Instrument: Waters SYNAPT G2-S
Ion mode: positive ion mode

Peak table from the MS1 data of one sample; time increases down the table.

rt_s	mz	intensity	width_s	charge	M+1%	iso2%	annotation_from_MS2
87	287.941	3.0e3	44	1	23	22
87	140.069	2.1e3	296	-	-	-
87	113.976	2.0e3	56	-	-	-
90	349.183	2.0e4	16	1	12	-
90	229.900	1.7e3	40	-	-	-
115	113.964	1.3e4	308	1	4	-
115	120.081	1.2e4	15	1	7	-
115	173.079	3.7e3	15	-	-	-
122	393.209	2.2e4	15	1	18	2
122	217.105	7.8e3	15	-	-	-
122	213.110	2.1e3	20	-	-	-
122	371.227	2.1e3	15	-	-	-
126	188.071	4.7e4	12	1	12	-
126	437.235	3.5e4	16	1	18	4
126	146.061	2.3e4	12	-	-	-
126	144.081	9.0e3	16	-	-	-
126	118.065	7.3e3	12	-	-	-
126	415.253	3.0e3	13	-	-	-
126	157.084	2.7e3	16	-	-	-
130	305.157	3.8e4	28	-	-	-
130	481.261	2.7e4	16	1	20	-
130	525.287	6.9e3	20	1	23	-
130	195.037	5.9e3	13	-	-	-
130	197.129	4.1e3	16	-	-	-
130	215.126	3.8e3	21	-	-	-
130	459.279	2.2e3	16	-	-	-
130	116.969	2.1e3	28	-	-	-
135	225.110	4.8e3	21	-	-	-
138	151.033	1.4e4	13	-	-	-
143	223.094	1.9e3	15	-	-	-
146	437.236	1.3e4	12	-	-	-
154	481.261	1.4e4	12	-	-	-
154	209.079	8.4e3	16	-	-	-
166	755.371	1.9e3	16	-	-	-
166	755.620	1.6e3	12	-	-	-
174	239.089	2.6e3	20	-	-	-
186	273.168	2.1e3	25	1	11	-
206	241.105	6.6e3	28	-	-	-
214	239.090	2.2e3	16	-	-	-
219	236.939	2.5e3	244	-	-	-
219	229.141	2.1e3	48	1	14	-
222	126.972	1.8e3	273	-	-	-
242	185.115	3.7e3	28	-	-	-
258	179.064	2.1e5	16	-	-	-
262	137.988	8.4e3	272	-	-	-
266	211.094	1.1e4	16	1	11	-
266	198.034	9.4e3	15	1	8	-
266	227.059	8.9e3	15	-	-	-
266	283.050	8.1e3	15	1	16	-
266	233.076	6.2e3	20	-	-	-
266	320.000	5.4e3	15	-	-	-
266	139.007	4.4e3	15	-	-	-
266	243.031	3.1e3	12	-	-	-
266	155.987	2.9e3	20	-	-	-
266	209.049	2.7e3	12	-	-	-
266	242.024	2.4e3	15	-	-	-
266	245.032	2.3e3	15	-	-	-
275	255.120	4.7e3	28	-	-	-
286	158.962	1.7e3	264	-	-	-
290	112.956	2.6e3	244	-	-	-
298	208.944	3.3e3	244	-	-	-
298	250.900	2.7e3	276	-	-	-
298	167.918	2.6e3	249	-	-	-
298	130.967	2.5e3	240	-	-	-
302	245.895	3.5e3	292	-	-	-
306	192.949	1.8e3	237	-	-	-
311	152.017	1.9e4	15	1	9	-
311	195.912	8.7e3	252	-	-	-
311	309.937	1.7e3	249	-	-	-
314	190.934	7.7e3	252	-	-	-
314	233.116	2.8e3	28	1	16	-
314	122.502	2.0e3	15	-	-	-
314	290.858	1.6e3	216	-	-	-
318	218.929	2.9e3	244	-	-	-
318	233.079	2.4e3	20	-	-	-
322	151.923	2.8e3	249	-	-	-
326	268.911	6.8e3	283	-	-	-
330	755.367	5.2e3	13	2	61	-
330	755.618	5.1e3	13	-	-	-
334	755.117	3.4e3	13	1	40	-
342	233.078	3.6e3	16	-	-	-
345	714.701	2.6e3	15	3	97	-
350	714.874	2.7e3	28	3	106	-
350	725.354	2.0e3	13	-	-	-
350	227.176	1.9e3	25	-	-	-
354	715.026	1.9e3	20	3	96	-
367	748.498	5.5e3	15	-	-	-
367	748.376	4.5e3	24	-	-	-
370	809.304	1.9e3	46	-	-	-
374	269.136	6.3e4	16	1	12	-
374	229.143	2.0e4	16	-	-	-
374	849.836	1.1e4	46	-	-	-
374	847.697	1.0e4	24	1	52	-
374	813.667	9.7e3	16	-	-	-
374	847.785	8.9e3	12	2	105	-
374	849.009	8.7e3	16	2	65	-
374	849.648	8.5e3	12	-	-	-
374	847.599	8.1e3	21	-	-	-
374	812.791	7.6e3	12	-	-	-
374	849.782	7.5e3	29	-	-	-
374	849.058	7.2e3	12	-	-	-
374	848.960	6.6e3	21	2	87	-
374	812.970	6.4e3	17	-	-	-
374	813.619	6.2e3	21	-	-	-
374	811.663	6.0e3	12	-	-	-
374	812.100	5.7e3	21	-	-	-
374	849.605	5.5e3	12	-	-	-
374	813.403	5.3e3	21	1	76	-
374	813.093	5.0e3	17	-	-	-
374	849.424	4.8e3	16	-	-	-
374	811.447	4.8e3	17	-	-	-
374	779.012	4.1e3	12	-	-	-
374	748.611	3.1e3	24	-	-	-
374	809.219	3.0e3	21	-	-	-
374	813.312	2.7e3	17	-	-	-
374	848.145	2.7e3	25	-	-	-
374	810.668	2.4e3	21	-	-	-
374	848.387	2.4e3	25	-	-	-
379	812.021	4.0e3	29	-	-	-
379	813.834	3.8e3	24	-	-	-
379	780.554	3.3e3	13	-	-	-
379	847.985	2.4e3	34	-	-	-
382	849.571	1.6e3	24	-	-	-
382	703.573	1.6e3	58	-	-	-
387	828.549	4.7e3	33	-	-	-
387	413.266	3.0e3	395	-	-	-
391	315.177	1.7e3	17	-	-	-
396	183.988	2.4e3	16	-	-	-
396	140.068	1.7e3	86	-	-	-
396	462.266	1.6e3	17	-	-	-
403	813.678	3.0e3	20	-	-	-
411	788.603	2.4e3	29	-	-	-
420	213.147	6.5e3	17	-	-	-
420	249.147	3.0e3	25	-	-	-
428	261.110	2.1e4	20	1	11	-
428	477.283	1.8e3	17	-	-	-
428	499.296	1.8e3	17	-	-	-
432	275.162	3.0e3	20	-	-	-
432	810.605	1.8e3	29	-	-	-
436	550.329	1.6e3	46	-	-	-
440	277.141	3.7e3	29	-	-	-
445	288.290	1.4e5	17	1	17	-
445	250.178	4.6e4	12	-	-	-
445	310.272	5.6e3	17	-	-	-
448	462.267	3.5e3	36	-	-	-
448	535.327	2.8e3	16	-	-	-
448	601.366	2.0e3	34	-	-	-
453	244.264	2.6e4	12	-	-	-
453	167.994	1.7e4	16	-	-	-
453	271.188	4.1e3	17	-	-	-
457	286.274	2.3e4	16	-	-	-	C17H36NO2+
457	302.269	7.5e3	17	-	-	-
457	291.156	2.4e3	25	-	-	-
460	139.988	6.4e3	167	-	-	-
465	316.321	3.7e4	17	1	20	-
465	275.162	8.2e3	12	-	-	-
465	100.957	3.8e3	191	-	-	-
465	229.142	1.7e3	37	-	-	-
469	300.326	5.4e3	12	-	-	-
469	491.299	4.4e3	25	2	47	-
469	469.288	3.9e3	17	-	-	-
469	513.311	3.0e3	20	2	65	-
474	425.261	4.5e3	13	2	40	-
474	447.271	4.1e3	21	-	-	-
474	403.248	4.0e3	17	-	-	-
474	630.385	3.8e3	29	2	62	-
474	608.874	3.3e3	25	-	-	-
474	330.301	2.3e3	25	-	-	-
477	272.295	2.3e4	13	-	-	-
477	542.333	9.8e3	12	1	32	-
477	586.359	7.4e3	17	2	55	-
477	564.848	5.3e3	25	-	-	-
477	115.964	3.2e3	163	-	-	-
477	141.984	2.7e3	154	-	-	-
477	652.397	2.4e3	34	2	82	-
477	506.306	2.1e3	24	-	-	-
482	476.295	1.6e4	12	-	-	-
482	498.308	1.4e4	24	-	-	-
482	520.320	1.0e4	21	2	51	-
482	681.420	6.5e3	29	2	66	-
482	461.942	3.5e3	17	3	98	-
482	703.432	3.5e3	38	-	-	-
482	660.411	3.1e3	24	-	-	-
482	667.397	2.5e3	46	-	-	-
482	476.617	2.3e3	29	3	98	-
482	789.623	1.8e3	17	-	-	-
486	593.366	2.4e4	21	2	60	-
486	615.381	1.9e4	17	2	53	-
486	637.393	1.3e4	17	2	65	-
486	590.890	5.6e3	12	-	-	-
486	612.903	4.3e3	26	-	-	-
486	525.316	4.2e3	24	-	-	-
486	539.991	3.6e3	26	3	89	-
486	634.916	3.2e3	26	-	-	-
486	623.370	2.9e3	17	-	-	-
486	604.390	2.8e3	21	2	90	-
486	333.167	2.3e3	29	-	-	-
489	549.339	3.2e4	33	2	62	-
489	571.355	2.5e4	16	2	56	-
489	710.441	1.2e4	16	2	68	-
489	495.966	8.2e3	16	3	65	-
489	481.290	7.7e3	24	3	74	-
489	732.455	7.2e3	21	-	-	-
489	510.641	5.2e3	12	3	84	-
489	589.022	3.5e3	38	-	-	-
489	754.469	2.7e3	16	2	117	-
489	618.037	2.3e3	38	-	-	-
489	557.831	2.2e3	21	-	-	-
494	505.315	3.6e4	21	2	51	-
494	483.303	3.6e4	14	-	-	-
494	644.401	3.4e4	14	2	72	-
494	527.329	3.0e4	17	-	-	-
494	666.414	2.0e4	17	2	72	-
494	688.427	1.4e4	26	2	71	-
494	529.987	1.0e4	33	3	84	-
494	641.924	9.8e3	14	-	-	-
494	544.664	9.8e3	29	-	-	-
494	451.939	8.2e3	21	3	60	-
494	466.615	7.5e3	21	-	-	-
494	559.340	5.8e3	16	3	89	-
494	535.316	5.3e3	12	-	-	-
494	574.013	3.9e3	42	3	82	-
494	655.422	2.9e3	30	-	-	-
498	600.376	5.2e4	21	2	62	-
498	578.362	5.1e4	12	2	60	-
498	622.389	4.2e4	21	2	63	-
498	461.289	3.0e4	24	-	-	-
498	739.461	1.6e4	17	2	82	-
498	500.637	1.5e4	24	3	76	-
498	259.168	1.3e4	17	-	-	-
498	608.366	1.2e4	17	-	-	-
498	515.312	1.2e4	21	3	80	-
498	761.476	9.6e3	17	2	77	-
498	518.326	9.0e3	22	-	-	-
498	437.264	7.5e3	14	-	-	-
498	783.489	6.3e3	24	2	74	-
498	491.289	6.0e3	14	-	-	-
498	567.368	5.6e3	25	-	-	-
498	593.696	5.6e3	21	-	-	-
498	622.713	4.2e3	17	3	82	-
498	736.983	4.1e3	24	2	100	-
498	725.435	3.9e3	30	-	-	-
498	606.382	3.5e3	21	-	-	-
498	506.295	2.4e3	34	-	-	-
498	747.456	2.1e3	38	-	-	-
503	534.336	6.8e4	14	-	-	-
503	556.349	5.8e4	26	2	61	-
503	673.422	4.5e4	14	2	75	-
503	695.435	3.1e4	26	2	71	-
503	564.341	1.8e4	30	-	-	-
503	717.448	1.8e4	17	2	77	-
503	471.286	1.4e4	22	-	-	-
503	549.669	1.3e4	14	-	-	-
503	564.010	1.1e4	30	-	-	-
503	692.957	1.0e4	26	-	-	-
503	486.296	9.1e3	21	3	55	-
503	681.409	8.4e3	14	-	-	-
503	578.685	7.6e3	30	3	111	-
503	812.507	7.1e3	39	-	-	-
503	714.969	5.3e3	42	-	-	-
503	562.357	5.2e3	26	-	-	-
503	252.164	1.7e3	22	-	-	-
507	494.323	9.5e4	17	1	22	-
507	629.396	7.4e4	17	2	65	-
507	651.409	5.6e4	17	2	68	-
507	626.918	2.0e4	26	2	72	-
507	519.984	1.9e4	26	-	-	-
507	768.483	1.8e4	26	2	81	-
507	648.931	1.6e4	26	-	-	-
507	534.659	1.5e4	22	3	91	-
507	505.643	1.5e4	21	-	-	-
507	516.306	1.3e4	26	-	-	-
507	598.033	1.1e4	17	3	84	-
507	790.496	9.9e3	26	-	-	-
507	659.402	9.7e3	34	2	63	-
507	612.707	8.6e3	21	-	-	-
507	766.002	5.7e3	38	-	-	-
507	627.385	5.6e3	30	3	101	-
507	638.384	5.5e3	17	-	-	-
507	642.392	3.6e3	38	-	-	-
507	603.364	3.4e3	34	-	-	-
507	785.487	2.6e3	65	-	-	-
507	829.517	2.0e3	44	-	-	-
507	771.470	1.9e3	29	-	-	-
507	274.177	1.7e3	29	-	-	-
512	569.342	8.4e4	16	-	-	-
512	585.370	8.0e4	12	2	66	-
512	607.382	6.7e4	21	2	63	-
512	702.443	5.1e4	12	2	74	-
512	490.310	3.9e4	16	-	-	-
512	724.457	3.5e4	25	2	76	-
512	582.892	2.0e4	12	-	-	-
512	746.468	1.8e4	16	2	88	-
512	490.634	1.7e4	25	-	-	-
512	568.682	1.6e4	21	3	81	-
512	554.006	1.5e4	26	3	79	-
512	721.978	1.2e4	25	2	90	-
512	583.358	1.1e4	25	3	74	-
512	691.452	8.5e3	35	-	-	-
512	713.462	5.8e3	30	-	-	-
512	646.731	5.0e3	39	3	101	-
512	613.038	3.7e3	38	-	-	-
512	843.527	2.9e3	39	-	-	-
512	584.361	2.6e3	25	-	-	-
512	639.396	2.6e3	35	-	-	-
512	727.443	2.0e3	38	-	-	-
515	520.338	5.0e5	13	1	27	4
515	542.321	6.9e4	18	1	28	-
515	563.357	6.7e4	21	-	-	-
515	680.430	6.2e4	21	2	66	-
515	775.992	1.9e4	13	-	-	-
515	677.951	1.8e4	13	2	84	-
515	797.503	1.7e4	26	2	88	-
515	560.879	1.5e4	13	-	-	-
515	539.332	1.5e4	21	3	76	-
515	617.713	7.3e3	34	-	-	-
515	632.054	5.6e3	30	3	97	-
515	550.327	5.0e3	30	-	-	-
515	689.425	4.8e3	30	-	-	-
515	711.440	4.4e3	48	-	-	-
515	203.164	3.2e3	56	-	-	-
515	189.149	2.8e3	39	-	-	-
515	281.184	2.1e3	38	-	-	-
515	310.205	2.1e3	25	-	-	-
519	636.404	9.6e4	25	1	31	-
519	658.417	6.6e4	16	2	66	-
519	541.344	6.5e4	16	2	57	-
519	753.477	3.3e4	21	-	-	-
519	655.938	2.0e4	16	-	-	-
519	634.427	1.9e4	12	-	-	-
519	573.353	1.7e4	12	-	-	-
519	666.406	1.6e4	13	1	41	-
519	588.364	1.5e4	21	-	-	-
519	625.411	1.4e4	16	-	-	-
519	602.704	1.2e4	30	3	72	-
519	750.998	1.1e4	25	2	78	-
519	645.394	6.6e3	13	-	-	-
519	755.474	3.8e3	47	-	-	-
519	595.368	3.5e3	30	-	-	-
519	741.461	3.4e3	60	-	-	-
519	131.107	2.5e3	60	-	-	-
524	592.378	9.7e4	14	2	62	-
524	709.451	5.7e4	18	2	72	-
524	731.464	3.5e4	18	1	36	-
524	589.900	2.4e4	14	-	-	-
524	706.973	2.0e4	26	2	79	-
524	698.458	1.1e4	21	-	-	-
524	827.026	1.0e4	14	-	-	-
524	636.727	8.3e3	30	-	-	-
524	159.138	5.4e3	74	-	-	-
524	623.379	5.4e3	16	-	-	-
524	697.435	3.5e3	64	-	-	-
524	147.102	2.9e3	69	-	-	-
524	205.144	2.7e3	48	-	-	-
524	124.965	2.3e3	130	-	-	-
524	237.158	2.1e3	30	-	-	-
524	288.192	2.0e3	26	-	-	-
528	665.425	8.0e4	18	2	71	-
528	687.438	6.6e4	21	-	-	-
528	782.498	2.6e4	13	1	45	-
528	662.946	2.4e4	25	-	-	-
528	684.960	2.2e4	25	-	-	-
528	673.413	1.4e4	18	1	53	-
528	769.477	6.1e3	48	-	-	-
528	799.501	4.0e3	48	1	62	-
528	145.123	3.8e3	78	-	-	-
528	249.170	1.9e3	30	-	-	-
533	496.339	3.7e6	18	1	25	-	LPC 16:0, C24H50NO7P [M+H]+
533	518.321	5.0e5	18	1	24	-
533	478.328	8.3e4	18	-	-	-
533	643.412	6.2e4	18	1	30	-
533	184.074	4.6e4	21	-	-	-
533	548.352	4.2e4	18	-	-	-
533	738.471	3.7e4	18	1	43	-
533	104.107	3.4e4	26	-	-	-
533	760.485	2.7e4	18	-	-	-
533	735.993	1.4e4	26	2	93	-
533	656.408	4.6e3	30	-	-	-
533	747.463	4.1e3	18	-	-	-
533	266.179	2.1e3	26	-	-	-
537	599.386	7.3e4	13	2	64	-
537	621.399	6.9e4	18	-	-	-
537	694.445	5.4e4	13	2	76	-
537	716.459	4.7e4	21	1	43	-
537	691.967	1.9e4	30	2	88	-
537	713.980	1.7e4	26	-	-	-
537	811.518	1.6e4	16	1	34	-
537	504.827	1.5e4	16	-	-	-
537	610.404	1.2e4	26	-	-	-
537	705.977	1.2e4	13	-	-	-
537	724.448	1.1e4	25	-	-	-
537	626.724	9.0e3	18	-	-	-
537	703.434	6.0e3	21	-	-	-
537	641.400	5.5e3	30	-	-	-
537	649.414	4.0e3	35	-	-	-
537	653.408	4.0e3	43	-	-	-
537	798.493	3.5e3	47	-	-	-
542	522.355	3.3e6	16	1	27	-	LPC 18:1, C26H52NO7P [M+H]+
542	544.336	4.3e5	16	1	26	-	C26H52NO7P [M+Na]+
542	672.432	5.5e4	16	2	70	-
